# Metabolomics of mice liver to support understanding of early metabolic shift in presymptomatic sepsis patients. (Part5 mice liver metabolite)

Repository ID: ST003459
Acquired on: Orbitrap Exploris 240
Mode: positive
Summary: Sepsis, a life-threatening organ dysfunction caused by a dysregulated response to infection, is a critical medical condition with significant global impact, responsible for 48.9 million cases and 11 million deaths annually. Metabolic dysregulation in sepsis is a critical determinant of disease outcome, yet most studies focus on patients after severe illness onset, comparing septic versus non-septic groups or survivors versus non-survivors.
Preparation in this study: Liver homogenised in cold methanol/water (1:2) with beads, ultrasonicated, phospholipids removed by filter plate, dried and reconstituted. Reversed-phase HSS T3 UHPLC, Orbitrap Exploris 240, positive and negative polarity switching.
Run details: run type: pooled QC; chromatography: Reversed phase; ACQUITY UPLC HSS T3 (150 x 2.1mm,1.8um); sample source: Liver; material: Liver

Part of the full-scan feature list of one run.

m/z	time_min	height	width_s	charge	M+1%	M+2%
381.298	7.71	2.4e5	8	-	-	-
217.122	7.72	1.1e6	3	-	-	-
273.110	7.72	5.7e5	3	-	-	-
200.165	7.72	5.1e5	3	-	-	-
779.061	7.72	2.3e5	5	-	-	-
495.224	7.74	1.3e6	3	-	-	-
378.212	7.74	1.3e6	3	-	-	-
339.054	7.74	6.4e5	2	-	-	-
199.180	7.75	4.7e5	5	-	-	-
246.222	7.75	3.7e5	5	-	-	-
298.178	7.76	1.3e6	3	-	-	-
243.195	7.76	1.3e6	3	-	-	-
177.055	7.76	1.1e6	3	-	-	-
242.212	7.76	9.5e5	3	-	-	-
227.212	7.76	7.3e5	4	-	-	-
249.149	7.76	5.9e5	4	-	-	-
95.085	7.76	5.9e5	6	-	-	-
97.101	7.76	4.3e5	3	-	-	-
151.148	7.76	3.3e5	3	-	-	-
798.954	7.76	2.7e5	7	-	-	-
121.101	7.76	2.6e5	4	-	-	-
235.133	7.77	4.2e5	7	-	-	-
109.101	7.78	1.2e6	4	-	-	-
123.117	7.78	2.3e5	22	-	-	-
241.178	7.79	5.0e5	3	-	-	-
255.158	7.79	4.4e5	8	-	-	-
123.080	7.79	2.3e5	24	-	-	-
195.138	7.80	3.8e5	14	-	-	-
217.143	7.80	2.8e5	5	-	-	-
346.223	7.81	7.9e5	3	-	-	-
219.138	7.81	4.3e5	4	-	-	-
212.165	7.81	1.5e5	5	-	-	-
237.079	7.82	9.0e5	3	-	-	-
264.055	7.82	8.5e5	3	-	-	-
265.053	7.82	6.3e5	3	-	-	-
183.138	7.82	3.0e5	8	-	-	-
211.133	7.82	1.6e5	12	-	-	-
240.196	7.83	4.7e5	3	-	-	-
215.164	7.83	4.3e5	5	-	-	-
442.338	7.83	1.7e5	3	-	-	-
200.165	7.83	1.7e5	3	-	-	-
141.102	7.83	1.4e5	3	-	-	-
265.104	7.85	1.1e6	3	-	-	-
170.154	7.85	7.4e5	3	-	-	-
237.157	7.85	6.8e5	3	-	-	-
308.171	7.85	5.5e5	3	-	-	-
241.141	7.85	3.6e5	3	-	-	-
100.076	7.85	3.6e5	4	-	-	-
237.147	7.86	5.0e5	4	-	-	-
137.132	7.86	3.0e5	3	-	-	-
185.154	7.86	2.6e5	6	-	-	-
99.044	7.86	1.8e5	5	-	-	-
317.244	7.87	6.0e5	3	-	-	-
102.091	7.87	3.2e5	4	-	-	-
226.141	7.87	1.5e5	58	-	-	-
348.990	7.88	7.4e5	3	-	-	-
98.984	7.88	4.4e5	3	-	-	-
268.238	7.88	2.3e5	3	-	-	-
169.086	7.88	1.6e5	82	-	-	-
534.255	7.89	1.2e6	3	-	-	-
350.987	7.89	6.5e5	3	-	-	-
176.989	7.89	5.6e5	3	-	-	-
254.994	7.89	5.5e5	3	-	-	-
301.141	7.89	1.5e5	54	-	-	-
392.228	7.90	5.1e5	3	-	-	-
244.206	7.90	3.8e5	3	-	-	-
207.174	7.90	2.1e5	16	-	-	-
325.199	7.90	1.7e5	5	-	-	-
664.457	7.90	1.6e5	4	-	-	-
197.154	7.91	2.9e5	20	-	-	-
87.077	7.91	2.4e5	35	-	-	-
223.117	7.91	1.9e5	56	-	-	-
308.186	7.92	3.3e5	3	-	-	-
181.159	7.92	1.6e5	10	-	-	-
361.327	7.93	7.6e5	20	-	-	-
202.180	7.93	7.0e5	3	-	-	-
266.139	7.93	4.2e5	3	-	-	-
382.837	7.93	2.5e5	72	-	-	-
210.185	7.93	2.5e5	3	-	-	-
242.211	7.94	4.6e5	4	-	-	-
269.174	7.94	1.9e5	24	-	-	-
620.292	7.95	8.0e5	3	-	-	-
203.081	7.95	1.5e5	39	-	-	-
283.175	7.95	1.2e5	6	-	-	-
396.274	7.97	3.1e5	3	-	-	-
163.075	7.97	1.8e5	3	-	-	-
139.148	7.98	1.4e6	3	-	-	-
81.070	7.98	1.3e6	3	-	-	-
179.107	7.98	7.1e5	3	-	-	-
97.101	7.98	6.4e5	3	-	-	-
177.127	7.98	4.5e5	3	-	-	-
135.080	7.98	3.6e5	3	-	-	-
277.179	7.98	3.4e5	4	-	-	-
205.159	7.98	3.1e5	4	-	-	-
311.185	7.98	2.1e5	3	-	-	-
213.185	7.98	2.1e5	19	-	-	-
221.117	7.98	1.6e5	4	-	-	-
179.064	7.98	1.4e5	69	-	-	-
304.176	7.98	1.2e5	6	-	-	-
309.204	7.99	5.1e5	5	-	-	-
427.317	7.99	3.3e5	3	-	-	-
187.148	7.99	2.9e5	4	-	-	-
223.169	8.00	2.7e5	16	-	-	-
225.196	8.01	1.3e6	3	-	-	-
228.269	8.01	6.2e5	4	-	-	-
213.149	8.01	3.2e5	10	-	-	-
307.188	8.01	2.3e5	3	-	-	-
183.174	8.01	1.5e5	36	-	-	-
285.206	8.02	3.1e5	4	-	-	-
339.215	8.02	1.9e5	3	-	-	-
241.143	8.02	1.7e5	6	-	-	-
136.022	8.02	1.4e5	22	-	-	-
299.062	8.03	4.5e5	8	-	-	-
295.190	8.03	4.4e5	3	-	-	-
318.281	8.03	4.1e5	3	-	-	-
297.242	8.03	2.6e5	3	-	-	-
313.077	8.03	2.0e5	8	-	-	-
287.233	8.03	1.7e5	3	-	-	-
198.185	8.04	4.2e5	5	-	-	-
539.229	8.04	1.7e5	3	-	-	-
376.298	8.05	6.5e5	19	-	-	-
288.290	8.06	1.0e6	7	1	17	-
227.201	8.06	7.0e5	3	-	-	-
258.206	8.06	3.4e5	3	-	-	-
384.275	8.06	3.3e5	6	-	-	-
369.384	8.06	3.2e5	19	-	-	-
210.185	8.06	1.9e5	5	-	-	-
267.925	8.06	1.7e5	53	-	-	-
217.106	8.06	1.6e5	40	-	-	-
119.086	8.07	6.3e5	3	-	-	-
437.194	8.07	6.0e5	3	-	-	-
171.138	8.07	5.1e5	16	-	-	-
446.254	8.07	5.1e5	3	-	-	-
319.175	8.07	4.1e5	3	-	-	-
184.170	8.07	3.8e5	3	-	-	-
281.138	8.07	3.2e5	3	-	-	-
616.177	8.09	9.1e5	3	1	45	-
219.138	8.09	8.3e5	3	-	-	-
173.154	8.09	3.7e5	4	-	-	-
271.188	8.09	2.8e5	5	-	-	-
115.112	8.09	2.3e5	3	-	-	-
381.298	8.10	4.5e5	60	1	28	-
254.211	8.10	4.1e5	3	-	-	-
620.363	8.10	4.0e5	3	-	-	-
225.185	8.10	1.5e5	39	-	-	-
341.305	8.10	1.3e5	12	-	-	-
127.112	8.10	1.2e5	4	-	-	-
230.248	8.11	7.8e5	3	-	-	-
117.091	8.11	1.7e5	19	-	-	-
214.253	8.12	5.2e5	4	-	-	-
217.122	8.12	3.3e5	4	-	-	-
283.188	8.12	2.9e5	3	-	-	-
225.128	8.12	2.2e5	3	-	-	-
175.148	8.12	1.4e5	9	-	-	-
129.055	8.13	7.7e5	3	-	-	-
253.180	8.13	4.0e5	6	-	-	-
331.217	8.13	3.1e5	3	-	-	-
377.301	8.13	1.9e5	20	-	-	-
226.217	8.13	1.8e5	3	-	-	-
97.065	8.13	1.4e5	32	-	-	-
85.065	8.13	1.4e5	45	-	-	-
115.075	8.13	1.3e5	14	-	-	-
249.146	8.14	8.6e5	3	-	-	-
189.112	8.14	7.2e5	3	-	-	-
706.328	8.14	5.8e5	3	-	-	-
135.117	8.14	4.1e5	4	-	-	-
143.070	8.14	3.7e5	3	-	-	-
177.127	8.14	3.6e5	4	-	-	-
430.347	8.14	3.2e5	3	-	-	-
253.141	8.14	3.0e5	4	-	-	-
111.044	8.14	2.8e5	3	-	-	-
149.132	8.14	2.6e5	5	-	-	-
200.237	8.14	2.6e5	3	-	-	-
228.232	8.14	1.4e5	13	-	-	-
141.091	8.14	1.4e5	16	-	-	-
167.143	8.14	1.3e5	3	-	-	-
221.117	8.15	1.3e6	3	-	-	-
310.235	8.15	7.6e5	3	-	-	-
294.206	8.15	3.5e5	3	-	-	-
153.127	8.15	3.3e5	4	-	-	-
219.174	8.15	2.5e5	7	-	-	-
149.060	8.15	2.4e5	3	-	-	-
239.201	8.15	1.9e5	4	-	-	-
299.162	8.15	1.2e5	3	-	-	-
278.209	8.16	1.2e6	4	1	19	-
290.269	8.16	1.1e6	3	-	-	-
277.180	8.16	9.1e5	3	-	-	-
135.080	8.16	4.8e5	4	-	-	-
149.096	8.16	2.6e5	3	-	-	-
183.078	8.16	1.4e5	76	-	-	-
387.193	8.17	3.0e5	3	-	-	-
182.009	8.17	2.3e5	3	-	-	-
113.096	8.17	1.2e5	10	-	-	-
485.811	8.21	9.5e5	3	-	-	-
252.172	8.21	4.8e5	2	-	-	-
347.125	8.22	1.3e6	5	1	20	-
311.128	8.22	5.3e5	3	-	-	-
356.186	8.22	3.4e5	5	-	-	-
223.075	8.22	3.3e5	3	-	-	-
451.353	8.22	2.5e5	3	-	-	-
